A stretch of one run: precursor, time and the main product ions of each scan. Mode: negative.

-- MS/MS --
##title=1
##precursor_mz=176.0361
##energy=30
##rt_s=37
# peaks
1) 72.9916 | 57
2) 75.0074 | 38
3) 78.9573 | 75
4) 100.0076 | 290
5) 101.0035 | 999
6) 117.0353 | 34
7) 131.0146 | 71
8) 132.0338 | 61
9) 133.0307 | 148
10) 145.0284 | 61
11) 146.0257 | 709
12) 146.9592 | 122
13) 147.9647 | 39
14) 174.0090 | 46
15) 176.0339 | 110

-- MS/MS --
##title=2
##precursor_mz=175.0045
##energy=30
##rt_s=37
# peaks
1) 72.9917 | 156
2) 75.0074 | 56
3) 100.0077 | 177
4) 101.0035 | 356
5) 118.9648 | 73
6) 130.9427 | 72
7) 145.0285 | 153
8) 146.0258 | 304
9) 146.9593 | 999

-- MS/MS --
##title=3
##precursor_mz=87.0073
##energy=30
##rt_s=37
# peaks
1) 61.7085 | 239
2) 85.3039 | 211
3) 87.0075 | 999

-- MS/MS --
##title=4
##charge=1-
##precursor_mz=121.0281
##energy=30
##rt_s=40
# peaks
1) 51.9825 | 42
2) 71.6914 | 83
3) 85.1040 | 43
4) 121.0280 | 999

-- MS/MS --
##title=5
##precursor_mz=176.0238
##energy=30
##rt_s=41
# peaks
1) 72.9915 | 81
2) 75.0074 | 71
3) 78.9574 | 53
4) 100.0078 | 318
5) 101.0036 | 999
6) 117.0353 | 45
7) 118.9647 | 69
8) 131.0142 | 72
9) 132.0338 | 48
10) 133.0294 | 113
11) 145.0283 | 106
12) 146.0259 | 714
13) 146.9593 | 465
14) 174.0090 | 49

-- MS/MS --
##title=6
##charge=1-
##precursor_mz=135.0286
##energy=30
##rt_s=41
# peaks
1) 75.0074 | 999
2) 79.0026 | 336
3) 95.8674 | 395
4) 135.0280 | 819

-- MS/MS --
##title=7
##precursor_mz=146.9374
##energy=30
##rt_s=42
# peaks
1) 53.3723 | 420
2) 71.2370 | 999
3) 95.6621 | 410
4) 99.4975 | 421
5) 100.2444 | 420
6) 102.9472 | 499

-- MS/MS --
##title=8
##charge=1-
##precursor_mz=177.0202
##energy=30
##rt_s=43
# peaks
1) 78.9574 | 87
2) 92.9947 | 34
3) 100.0078 | 122
4) 101.0036 | 999
5) 113.0008 | 36
6) 131.0151 | 44
7) 133.0292 | 164
8) 134.0246 | 31
9) 141.8676 | 86
10) 146.0259 | 360
11) 147.0285 | 30
12) 175.0039 | 177
13) 177.0195 | 78

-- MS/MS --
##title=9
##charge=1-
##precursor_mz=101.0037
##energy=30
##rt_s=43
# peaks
1) 53.9123 | 71
2) 57.0333 | 105
3) 82.0760 | 74
4) 91.8761 | 72
5) 101.0035 | 999

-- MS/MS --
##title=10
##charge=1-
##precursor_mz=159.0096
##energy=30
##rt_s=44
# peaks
1) 96.9285 | 7
2) 97.0644 | 10
3) 100.0078 | 46
4) 101.0036 | 178
5) 102.9878 | 11
6) 115.0202 | 17
7) 116.0022 | 14
8) 130.9828 | 43
9) 131.9834 | 9
10) 141.8672 | 8
11) 159.0102 | 999

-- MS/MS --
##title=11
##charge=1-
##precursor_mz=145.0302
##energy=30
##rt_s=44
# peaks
1) 52.2498 | 67
2) 56.4382 | 72
3) 60.4909 | 69
4) 69.2089 | 72
5) 72.5254 | 85
6) 87.0244 | 255
7) 101.0036 | 227
8) 116.2539 | 70
9) 145.0299 | 999

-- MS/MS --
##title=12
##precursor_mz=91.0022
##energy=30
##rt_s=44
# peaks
1) 56.7297 | 498
2) 72.9916 | 999
3) 86.9390 | 431

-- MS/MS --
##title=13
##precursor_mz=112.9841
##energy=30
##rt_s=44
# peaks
1) 68.9943 | 999
2) 112.9837 | 45

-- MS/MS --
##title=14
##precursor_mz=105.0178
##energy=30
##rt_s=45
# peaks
1) 59.0125 | 142
2) 60.0458 | 25
3) 72.9917 | 588
4) 75.0074 | 144
5) 105.0179 | 999

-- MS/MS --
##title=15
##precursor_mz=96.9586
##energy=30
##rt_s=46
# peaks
1) 78.9574 | 351
2) 79.9557 | 41
3) 96.9584 | 999

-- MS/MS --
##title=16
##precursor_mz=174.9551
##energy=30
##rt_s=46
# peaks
1) 72.9917 | 184
2) 75.0074 | 72
3) 100.0078 | 184
4) 101.0037 | 441
5) 118.9651 | 102
6) 130.9427 | 124
7) 145.0287 | 210
8) 146.0260 | 281
9) 146.9594 | 999

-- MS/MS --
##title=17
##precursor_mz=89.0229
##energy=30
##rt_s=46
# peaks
1) 59.0125 | 85
2) 60.9915 | 249
3) 72.9502 | 95
4) 89.0232 | 999

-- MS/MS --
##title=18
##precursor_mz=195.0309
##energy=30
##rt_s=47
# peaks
1) 89.0040 | 36
2) 130.9910 | 52
3) 160.8403 | 999

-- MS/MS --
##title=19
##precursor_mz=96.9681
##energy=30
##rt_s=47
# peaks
1) 78.9574 | 999
2) 79.9558 | 94

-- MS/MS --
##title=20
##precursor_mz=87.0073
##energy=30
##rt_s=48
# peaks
1) 51.1036 | 360
2) 60.1589 | 355
3) 71.6603 | 834
4) 78.3605 | 372
5) 87.0075 | 999

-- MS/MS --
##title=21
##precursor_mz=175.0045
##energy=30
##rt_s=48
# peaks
1) 72.9918 | 131
2) 75.0074 | 64
3) 100.0069 | 162
4) 101.0036 | 336
5) 118.9647 | 58
6) 130.9426 | 106
7) 145.0286 | 138
8) 146.0259 | 333
9) 146.9593 | 999

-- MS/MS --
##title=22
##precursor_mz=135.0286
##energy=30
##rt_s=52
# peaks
1) 58.0169 | 550
2) 75.0074 | 999
3) 88.9675 | 593
4) 135.0295 | 592

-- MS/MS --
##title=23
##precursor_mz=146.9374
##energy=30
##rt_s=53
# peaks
1) 54.4075 | 433
2) 55.5650 | 400
3) 71.2364 | 828
4) 102.9472 | 999
5) 123.2299 | 395
6) 134.4968 | 549

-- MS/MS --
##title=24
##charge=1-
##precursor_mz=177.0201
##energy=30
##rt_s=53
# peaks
1) 78.9574 | 82
2) 100.0077 | 112
3) 101.0036 | 999
4) 131.0137 | 58
5) 133.0294 | 195
6) 141.8672 | 103
7) 146.0258 | 360
8) 158.9247 | 31
9) 175.0039 | 206
10) 177.0194 | 95

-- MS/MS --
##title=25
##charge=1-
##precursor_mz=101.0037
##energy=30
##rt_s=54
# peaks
1) 64.0703 | 72
2) 72.1868 | 105
3) 76.1548 | 78
4) 77.1651 | 62
5) 90.3721 | 62
6) 93.7013 | 64
7) 101.0037 | 999

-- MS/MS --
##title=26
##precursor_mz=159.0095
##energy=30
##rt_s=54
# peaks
1) 71.9616 | 9
2) 97.0644 | 14
3) 100.0076 | 55
4) 101.0037 | 164
5) 103.0255 | 9
6) 109.9468 | 8
7) 115.0190 | 19
8) 124.8679 | 8
9) 130.9827 | 51
10) 141.8673 | 12
11) 159.0102 | 999

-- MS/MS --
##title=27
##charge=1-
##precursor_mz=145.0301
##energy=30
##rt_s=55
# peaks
1) 87.0244 | 172
2) 97.1125 | 69
3) 101.0036 | 272
4) 114.8822 | 67
5) 145.0300 | 999

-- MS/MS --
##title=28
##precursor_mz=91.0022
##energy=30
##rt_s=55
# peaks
1) 50.6869 | 658
2) 55.7718 | 539
3) 56.6164 | 592
4) 67.4786 | 514
5) 71.8720 | 999
6) 72.9916 | 761
7) 77.5769 | 558
8) 81.2974 | 660

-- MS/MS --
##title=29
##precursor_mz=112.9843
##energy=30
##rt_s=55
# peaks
1) 68.9943 | 999
2) 112.9837 | 42

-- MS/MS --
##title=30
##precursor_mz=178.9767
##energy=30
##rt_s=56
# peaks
1) 58.9931 | 100
2) 72.9479 | 36
3) 90.9969 | 156
4) 94.9920 | 32
5) 101.0036 | 56
6) 134.9863 | 999
7) 141.8673 | 36
8) 143.8643 | 49
9) 150.9524 | 39
10) 178.9769 | 233

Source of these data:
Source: Homo sapiens
MS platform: Agilent 6545 QTOF
Preparation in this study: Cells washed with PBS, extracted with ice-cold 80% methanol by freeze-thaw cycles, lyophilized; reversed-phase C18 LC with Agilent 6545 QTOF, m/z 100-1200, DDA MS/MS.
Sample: genotype: control (empty vector); strain: MDA-MB-231; extract: 80% methanol; material: breast cancer cells; chromatography: Reversed phase; Agilent InfityLab Poroshell 120 SB-C18 (100 x 2.1mm, 2.7um)
Dataset: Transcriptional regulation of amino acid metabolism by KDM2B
